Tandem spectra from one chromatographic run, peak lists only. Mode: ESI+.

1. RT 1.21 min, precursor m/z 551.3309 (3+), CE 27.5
m/z  rel_int
131.070  8
133.086  100
137.060  21
155.070  12
175.096  8
177.113  31
181.086  9
239.149  8
807.421  9
807.915  6

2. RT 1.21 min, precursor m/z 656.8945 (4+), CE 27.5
m/z  rel_int
393.211  17
481.266  16
525.292  17
569.315  20
965.036  63
965.541  36
966.057  20
1040.920  16
1289.723  100
1290.712  48

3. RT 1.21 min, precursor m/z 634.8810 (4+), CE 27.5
m/z  rel_int
177.112  69
283.177  15
437.240  15
481.262  16
525.287  22
832.783  15
854.471  17
941.517  42
1245.697  100
1246.691  45

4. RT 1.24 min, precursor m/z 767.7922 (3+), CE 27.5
m/z  rel_int
177.112  25
1131.578  25
1132.097  22
1132.611  100
1133.095  18
1495.789  20
1496.809  16
1511.849  35
2138.940  15
2226.200  36

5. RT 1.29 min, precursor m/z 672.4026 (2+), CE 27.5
m/z  rel_int
111.044  6
131.070  6
133.086  62
145.079  6
155.071  6
177.113  15
1303.690  22
1304.694  83
1305.695  100
1306.695  17

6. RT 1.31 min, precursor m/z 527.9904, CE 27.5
m/z  rel_int
91.948  55
91.954  100
218.040  42

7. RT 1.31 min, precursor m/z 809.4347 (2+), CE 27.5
m/z  rel_int
809.445  100
1595.906  2

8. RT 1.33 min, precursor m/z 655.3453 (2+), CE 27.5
m/z  rel_int
133.086  2
655.353  100
963.542  1
964.034  1
1287.717  4
1288.719  1

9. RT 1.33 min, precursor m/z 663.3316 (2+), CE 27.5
m/z  rel_int
133.086  3
143.079  7
663.340  28
1287.716  100
1288.716  16

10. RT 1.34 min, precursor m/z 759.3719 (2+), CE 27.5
m/z  rel_int
164.422  7
759.378  30
1479.796  100
1480.798  19

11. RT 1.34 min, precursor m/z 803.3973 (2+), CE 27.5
m/z  rel_int
174.205  5
803.405  43
1567.849  100
1568.846  17

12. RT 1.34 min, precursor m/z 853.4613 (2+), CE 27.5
m/z  rel_int
853.471  100
1683.948  2

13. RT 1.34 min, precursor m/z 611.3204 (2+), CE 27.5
m/z  rel_int
87.044  2
89.060  8
133.086  5
155.071  1
177.113  1
611.327  100
897.498  6
897.998  4
1199.665  5
1200.649  1

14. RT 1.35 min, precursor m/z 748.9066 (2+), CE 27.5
m/z  rel_int
133.086  100
453.211  30
497.238  36
541.264  36
585.290  28
1171.610  27
1215.637  42
1259.665  53
1303.689  49
1347.719  35

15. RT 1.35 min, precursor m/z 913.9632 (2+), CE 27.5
m/z  rel_int
133.082  5
133.093  2
198.662  3
198.773  6
913.973  64
1787.980  56
1788.984  100
1789.982  14

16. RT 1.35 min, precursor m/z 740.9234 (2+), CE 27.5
m/z  rel_int
133.086  100
393.210  24
437.237  28
481.263  31
525.290  26
1155.636  22
1199.662  33
1243.690  39
1287.717  38
1331.748  23

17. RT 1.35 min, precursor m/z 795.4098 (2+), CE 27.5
m/z  rel_int
172.431  5
795.419  56
1551.877  100
1552.878  28

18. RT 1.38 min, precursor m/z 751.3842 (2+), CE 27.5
m/z  rel_int
133.084  5
162.647  7
722.397  2
751.393  47
1463.823  100
1464.824  23

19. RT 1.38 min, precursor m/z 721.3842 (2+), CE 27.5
m/z  rel_int
133.086  1
180.345  1
721.393  100
1419.796  4

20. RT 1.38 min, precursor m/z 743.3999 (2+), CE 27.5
m/z  rel_int
133.086  1
743.406  100
1463.823  3

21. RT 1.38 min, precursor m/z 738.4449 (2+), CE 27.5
m/z  rel_int
111.044  7
113.060  6
131.071  9
133.086  100
137.060  7
155.071  8
177.112  25
239.149  7
1436.774  17
1437.773  19

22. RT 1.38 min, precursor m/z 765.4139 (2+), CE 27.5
m/z  rel_int
133.086  2
765.419  100
1507.843  4
1508.850  4

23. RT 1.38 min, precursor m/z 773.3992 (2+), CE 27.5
m/z  rel_int
167.539  5
743.911  2
773.406  52
1507.849  100
1508.852  21

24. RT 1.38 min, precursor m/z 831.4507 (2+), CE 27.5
m/z  rel_int
831.459  100
1639.926  3

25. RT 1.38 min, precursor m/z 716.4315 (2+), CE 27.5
m/z  rel_int
111.044  9
113.060  6
131.070  8
133.086  100
155.071  9
177.113  30
239.149  8
283.176  6
1392.754  11
1393.750  14

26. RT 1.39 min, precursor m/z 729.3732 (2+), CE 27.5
m/z  rel_int
133.086  6
157.755  7
729.380  45
1419.796  100
1420.794  22

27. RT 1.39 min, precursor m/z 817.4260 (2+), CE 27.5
m/z  rel_int
177.323  5
787.930  2
817.434  68
1595.901  100
1596.895  23

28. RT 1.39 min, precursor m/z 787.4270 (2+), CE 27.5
m/z  rel_int
787.433  100
1551.880  4
1552.877  5

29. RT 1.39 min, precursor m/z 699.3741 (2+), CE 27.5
m/z  rel_int
133.086  2
699.379  100
1375.772  3
1376.762  1

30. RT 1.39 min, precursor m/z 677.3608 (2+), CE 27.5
m/z  rel_int
111.045  1
133.086  5
155.071  1
177.113  1
677.366  100
1331.744  4

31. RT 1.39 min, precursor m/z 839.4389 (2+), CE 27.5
m/z  rel_int
133.084  3
182.214  3
182.326  5
839.446  45
1639.933  63
1640.930  100
1641.909  15

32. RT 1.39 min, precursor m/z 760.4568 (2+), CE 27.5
m/z  rel_int
111.044  9
113.060  7
131.071  7
133.086  100
137.060  6
155.070  8
177.113  28
283.175  6
1480.807  14
1481.802  19

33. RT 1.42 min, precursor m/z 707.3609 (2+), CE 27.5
m/z  rel_int
133.086  14
152.863  7
177.113  3
707.367  37
1375.771  100
1376.770  20

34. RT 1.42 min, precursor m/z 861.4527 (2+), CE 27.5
m/z  rel_int
133.086  4
187.108  3
187.220  5
861.458  46
1683.959  58
1684.956  100
1685.925  10

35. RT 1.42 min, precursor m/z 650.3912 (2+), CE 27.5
m/z  rel_int
95.049  8
111.045  13
113.060  8
131.071  8
133.086  100
155.071  8
177.112  29
195.123  7
239.150  8
1261.670  10

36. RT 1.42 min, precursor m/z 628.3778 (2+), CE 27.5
m/z  rel_int
87.044  21
89.060  100
91.951  7
111.045  9
113.060  6
133.086  75
137.060  6
155.071  9
177.113  20
239.149  8

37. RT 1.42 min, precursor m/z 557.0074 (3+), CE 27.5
m/z  rel_int
144.411  69
201.980  62
371.422  76
504.603  100

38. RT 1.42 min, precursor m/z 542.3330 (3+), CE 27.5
m/z  rel_int
133.086  30
202.152  32
332.098  38
377.184  42
396.992  100
421.726  37
574.163  47
600.058  40
1103.130  49
1133.002  53

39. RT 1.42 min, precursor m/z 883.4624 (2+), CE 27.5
m/z  rel_int
192.000  5
883.471  91
1727.980  100
1728.976  27

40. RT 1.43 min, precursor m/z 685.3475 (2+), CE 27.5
m/z  rel_int
95.049  3
111.044  3
131.071  3
133.086  34
147.973  6
155.071  3
177.112  8
685.353  33
1331.744  100
1332.745  26

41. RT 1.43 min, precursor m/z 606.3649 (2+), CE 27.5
m/z  rel_int
87.044  26
89.060  100
91.953  25
111.044  13
133.086  73
155.070  8
177.113  17
239.150  11
518.716  8
1173.589  8

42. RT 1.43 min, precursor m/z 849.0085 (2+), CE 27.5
m/z  rel_int
131.070  10
133.086  100
155.070  8
177.113  33
283.177  7
327.203  8
1656.899  9
1657.916  37
1658.908  31
1659.901  7

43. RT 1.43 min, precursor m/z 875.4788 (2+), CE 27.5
m/z  rel_int
133.086  2
450.457  1
467.942  1
875.486  100
1727.964  2
1728.985  3
1750.754  1

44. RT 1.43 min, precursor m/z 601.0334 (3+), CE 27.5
m/z  rel_int
133.086  100
177.113  23
259.896  20
283.178  21
341.671  22
379.041  21
388.532  23
396.995  34
559.801  23
1521.290  27

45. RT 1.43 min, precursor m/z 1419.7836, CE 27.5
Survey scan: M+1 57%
m/z  rel_int
135.997  2
313.121  3
693.773  3
967.729  3
1341.438  3
1419.795  100

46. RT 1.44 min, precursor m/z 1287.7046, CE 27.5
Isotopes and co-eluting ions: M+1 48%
m/z  rel_int
91.953  10
143.071  2
143.081  6
433.159  2
445.739  2
757.637  3
796.896  2
839.224  2
867.240  2
1287.716  100

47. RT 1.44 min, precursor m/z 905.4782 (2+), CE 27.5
m/z  rel_int
133.086  3
196.890  2
197.002  4
653.873  2
709.659  2
905.486  51
1643.126  3
1772.006  54
1773.009  100
1774.014  9

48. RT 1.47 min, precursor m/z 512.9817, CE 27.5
m/z  rel_int
57.018  96
91.951  88
104.107  34
184.074  88
212.048  22
230.038  29
477.185  100

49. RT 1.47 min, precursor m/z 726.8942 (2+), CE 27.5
m/z  rel_int
133.086  100
177.113  22
353.036  22
365.159  22
497.236  28
541.264  22
1171.594  36
1215.611  35
1259.668  51
1303.668  26

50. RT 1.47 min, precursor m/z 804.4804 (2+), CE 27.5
m/z  rel_int
111.044  7
113.060  8
131.071  8
133.086  100
155.071  9
177.113  35
283.178  9
1567.862  7
1568.854  24
1569.846  28

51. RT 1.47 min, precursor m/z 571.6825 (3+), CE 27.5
m/z  rel_int
133.086  55
193.370  53
244.196  50
284.646  55
291.657  56
408.978  65
505.837  64
728.956  67
890.442  77
1076.866  100

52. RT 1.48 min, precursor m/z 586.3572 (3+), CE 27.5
m/z  rel_int
130.228  30
133.086  100
179.200  34
224.901  34
256.237  34
334.023  45
752.261  55

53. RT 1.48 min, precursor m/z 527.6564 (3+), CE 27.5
m/z  rel_int
291.065  79
292.452  66
308.861  79
381.022  94
424.378  77
568.707  95
763.990  89
774.648  93
846.337  100
1005.856  93

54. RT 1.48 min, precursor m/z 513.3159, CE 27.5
m/z  rel_int
57.015  15
57.018  51
62.986  14
91.950  60
104.107  34
123.138  17
184.074  100
185.079  30
273.116  17
477.185  33

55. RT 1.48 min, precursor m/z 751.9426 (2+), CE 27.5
m/z  rel_int
111.045  7
131.071  7
133.086  100
134.090  8
155.071  12
177.112  22
209.118  16
1463.799  7
1464.822  32
1465.833  29

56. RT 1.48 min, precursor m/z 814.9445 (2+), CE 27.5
m/z  rel_int
133.086  100
409.186  32
497.239  43
541.263  33
585.287  32
1259.648  28
1303.685  39
1347.710  40
1391.742  44
1479.831  32

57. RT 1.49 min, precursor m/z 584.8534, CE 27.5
m/z  rel_int
89.060  95
91.952  100
133.086  43
133.116  26
324.846  30
441.004  29

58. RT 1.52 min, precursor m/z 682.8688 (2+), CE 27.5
m/z  rel_int
133.087  39
158.622  14
315.082  20
390.983  100
409.183  16
512.633  15
695.349  15
725.771  16
933.686  15
1103.622  14

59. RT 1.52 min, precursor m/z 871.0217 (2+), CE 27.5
m/z  rel_int
133.086  100
177.112  24
435.864  12
571.841  12
671.838  12
689.867  14
723.469  14
962.382  14
1107.467  15
1701.970  19

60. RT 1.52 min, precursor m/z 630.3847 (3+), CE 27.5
m/z  rel_int
133.086  100
184.083  30
244.675  29
252.204  31
294.568  34
398.890  34
574.746  40
828.704  44
1045.862  50
1790.440  47

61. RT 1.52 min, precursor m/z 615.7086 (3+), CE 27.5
m/z  rel_int
133.086  96
152.889  53
153.741  58
158.009  51
192.305  60
202.499  66
334.354  86
377.177  98
532.640  98
932.397  100

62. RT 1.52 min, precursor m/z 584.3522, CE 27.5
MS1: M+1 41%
m/z  rel_int
89.060  100
91.948  56
91.954  91
133.086  33
184.074  37
327.952  30
339.699  29
527.273  39

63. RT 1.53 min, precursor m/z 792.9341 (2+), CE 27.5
m/z  rel_int
133.086  100
142.866  29
300.857  39
342.239  41
357.090  44
439.319  42
455.328  39
1303.693  85
1364.755  51
1463.526  56

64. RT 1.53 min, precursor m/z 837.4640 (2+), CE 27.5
m/z  rel_int
133.086  100
310.050  37
351.784  28
368.138  34
380.773  32
428.291  34
465.017  37
673.781  40
950.339  39
1300.267  44

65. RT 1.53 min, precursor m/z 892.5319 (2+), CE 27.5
m/z  rel_int
133.086  100
177.111  26
247.845  26
287.628  29
328.426  26
333.706  29
447.700  27
778.424  34
1038.756  43
1540.780  37

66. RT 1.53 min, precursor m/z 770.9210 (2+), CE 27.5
m/z  rel_int
124.155  20
127.625  20
133.087  100
370.229  21
446.116  20
776.871  28
959.040  21
982.230  28
1390.648  24
1433.434  24

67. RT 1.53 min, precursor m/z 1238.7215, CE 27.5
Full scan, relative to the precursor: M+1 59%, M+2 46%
m/z  rel_int
89.060  54
91.953  100
99.974  26
133.087  57
171.996  33
355.761  33

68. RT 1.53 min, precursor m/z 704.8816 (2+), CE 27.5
m/z  rel_int
115.181  29
133.086  52
232.261  32
315.080  100
412.969  96
442.559  34
455.173  32
573.438  32
1053.799  32

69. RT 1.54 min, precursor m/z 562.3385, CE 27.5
m/z  rel_int
81.965  50
91.949  100
91.954  96
91.970  61
109.131  51
221.117  51
259.168  46
403.955  51
493.504  60
518.044  51

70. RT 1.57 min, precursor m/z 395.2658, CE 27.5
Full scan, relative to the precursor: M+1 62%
m/z  rel_int
87.882  49
91.951  100
138.174  52
219.175  66
354.031  72

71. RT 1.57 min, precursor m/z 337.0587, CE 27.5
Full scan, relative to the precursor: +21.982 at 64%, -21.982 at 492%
m/z  rel_int
132.004  5
138.053  5
203.077  10
204.025  22
217.057  6
221.088  7
233.052  5
247.068  6
279.058  13
337.063  100

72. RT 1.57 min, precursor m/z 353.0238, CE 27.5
m/z  rel_int
91.951  37
165.980  27
183.990  32
219.999  41
223.131  48
265.048  55
309.038  100
327.047  32

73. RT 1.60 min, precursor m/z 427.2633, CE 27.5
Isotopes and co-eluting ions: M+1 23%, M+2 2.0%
m/z  rel_int
427.268  100

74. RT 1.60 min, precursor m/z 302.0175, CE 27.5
m/z  rel_int
112.100  5
158.060  8
227.119  100
261.147  2
270.124  84

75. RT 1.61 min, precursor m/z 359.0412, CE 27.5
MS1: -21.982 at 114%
m/z  rel_int
91.950  8
199.991  12
204.024  11
240.234  21
255.034  15
269.049  43
287.059  22
301.039  17
315.056  8
359.045  100

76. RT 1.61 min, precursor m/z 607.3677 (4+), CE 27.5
m/z  rel_int
177.639  61
194.523  58
201.294  55
445.859  76
570.483  76
1009.368  88
1846.071  100

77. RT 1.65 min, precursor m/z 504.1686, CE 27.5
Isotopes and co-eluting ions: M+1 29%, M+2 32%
m/z  rel_int
125.016  8
146.060  69
175.087  5
179.063  7
203.118  7
207.058  4
238.100  8
267.080  100
298.123  5
504.172  13

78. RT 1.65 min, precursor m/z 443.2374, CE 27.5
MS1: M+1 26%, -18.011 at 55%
m/z  rel_int
52.851  10
54.448  10
70.647  10
84.418  10
86.617  11
90.335  10
91.953  16
229.457  12
320.103  13
443.241  100

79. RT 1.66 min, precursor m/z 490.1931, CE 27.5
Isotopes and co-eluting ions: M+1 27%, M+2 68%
m/z  rel_int
57.034  69
91.951  100
141.091  78
225.187  77

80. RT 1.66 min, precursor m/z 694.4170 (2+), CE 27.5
m/z  rel_int
107.218  14
122.551  15
133.086  100
177.113  36
181.700  13
351.741  15
620.431  16
694.413  32
697.863  16

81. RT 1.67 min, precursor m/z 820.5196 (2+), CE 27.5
m/z  rel_int
115.758  15
117.489  16
133.086  100
168.548  20
214.119  27
323.259  34

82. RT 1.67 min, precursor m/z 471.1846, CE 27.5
m/z  rel_int
91.953  6
120.081  13
146.061  8
193.249  5
219.175  100
235.091  78
252.094  8
253.101  28

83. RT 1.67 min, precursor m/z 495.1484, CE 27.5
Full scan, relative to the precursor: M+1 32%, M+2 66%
m/z  rel_int
53.979  7
91.950  29
227.913  8
367.435  9
411.505  9
495.154  100

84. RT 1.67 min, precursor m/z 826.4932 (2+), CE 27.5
m/z  rel_int
133.087  100
177.112  39
197.835  23
240.998  20
323.255  23
344.700  23
496.986  28
826.503  26
1174.880  29
1532.540  27

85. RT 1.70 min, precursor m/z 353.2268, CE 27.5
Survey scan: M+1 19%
m/z  rel_int
91.951  1
196.154  1
267.140  1
309.037  1
353.231  100

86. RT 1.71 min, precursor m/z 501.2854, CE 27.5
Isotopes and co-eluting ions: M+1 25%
m/z  rel_int
91.951  28
139.097  12
219.175  61
283.123  41
381.024  12
501.292  100

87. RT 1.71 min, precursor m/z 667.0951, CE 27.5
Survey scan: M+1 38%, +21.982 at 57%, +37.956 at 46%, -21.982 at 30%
m/z  rel_int
89.060  14
91.951  14
181.065  11
315.080  43
348.207  10
375.012  100
515.527  12

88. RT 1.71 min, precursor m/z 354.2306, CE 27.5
m/z  rel_int
71.000  3
76.946  3
90.043  2
91.952  12
154.942  3
164.129  3
354.234  100

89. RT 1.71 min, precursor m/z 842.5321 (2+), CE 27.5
m/z  rel_int
127.330  38
133.086  100
149.948  40
205.188  43
212.806  45
466.355  61
921.078  55
971.762  60
1374.788  78
1444.917  65

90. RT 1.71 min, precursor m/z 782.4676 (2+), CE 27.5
m/z  rel_int
133.086  100
177.112  24
234.266  18
360.616  25
429.487  24
500.435  28
606.071  26
852.391  26
929.016  37
1126.756  29

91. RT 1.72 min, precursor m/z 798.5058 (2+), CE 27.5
m/z  rel_int
133.086  100
162.814  48
404.363  68
567.871  92

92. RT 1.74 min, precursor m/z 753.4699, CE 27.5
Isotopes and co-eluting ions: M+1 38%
m/z  rel_int
87.044  11
89.060  16
91.949  10
91.954  16
96.020  8
161.207  7
198.980  7
249.985  8
423.231  8
753.476  100

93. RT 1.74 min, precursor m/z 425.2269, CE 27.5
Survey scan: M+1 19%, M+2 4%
m/z  rel_int
76.100  14
91.953  31
107.057  14
109.070  12
168.802  14
197.019  17
425.232  100

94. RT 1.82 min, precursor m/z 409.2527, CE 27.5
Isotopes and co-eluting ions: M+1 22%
m/z  rel_int
91.953  2
118.891  1
409.257  100

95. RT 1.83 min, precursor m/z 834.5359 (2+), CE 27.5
m/z  rel_int
133.086  100
175.351  31
221.886  32
231.428  32
238.390  35
305.250  38
307.263  74
762.508  49
981.020  52
1569.812  52

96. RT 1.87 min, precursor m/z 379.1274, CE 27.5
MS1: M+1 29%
m/z  rel_int
50.079  47
53.012  45
75.942  55
91.951  100
160.077  84
176.054  54
309.171  59

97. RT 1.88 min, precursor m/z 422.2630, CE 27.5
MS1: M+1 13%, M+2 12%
m/z  rel_int
86.097  63
91.948  13
91.954  20
127.051  6
163.015  6
219.035  6
247.846  6
339.980  6
363.193  20
422.267  100

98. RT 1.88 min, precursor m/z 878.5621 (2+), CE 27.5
m/z  rel_int
133.086  100
133.261  23
177.113  37
231.987  30
274.463  35
307.264  75
395.987  36
420.969  35

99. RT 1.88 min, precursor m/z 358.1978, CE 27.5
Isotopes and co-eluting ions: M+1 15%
m/z  rel_int
50.025  20
51.076  17
80.984  22
85.029  100
99.044  34
225.996  23
283.748  26
317.057  65

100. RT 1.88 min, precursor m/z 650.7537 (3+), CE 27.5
m/z  rel_int
134.074  13
145.198  15
149.936  14
213.996  19
265.795  19
305.592  19
315.080  100
359.046  53
752.023  24

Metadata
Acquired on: Thermo Q Exactive Orbitrap
This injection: run type: pooled QC; chromatography: Reversed phase; Thermo Acclaim C30 (150 x 2.1mm,3um); material: Blood (plasma)
Title: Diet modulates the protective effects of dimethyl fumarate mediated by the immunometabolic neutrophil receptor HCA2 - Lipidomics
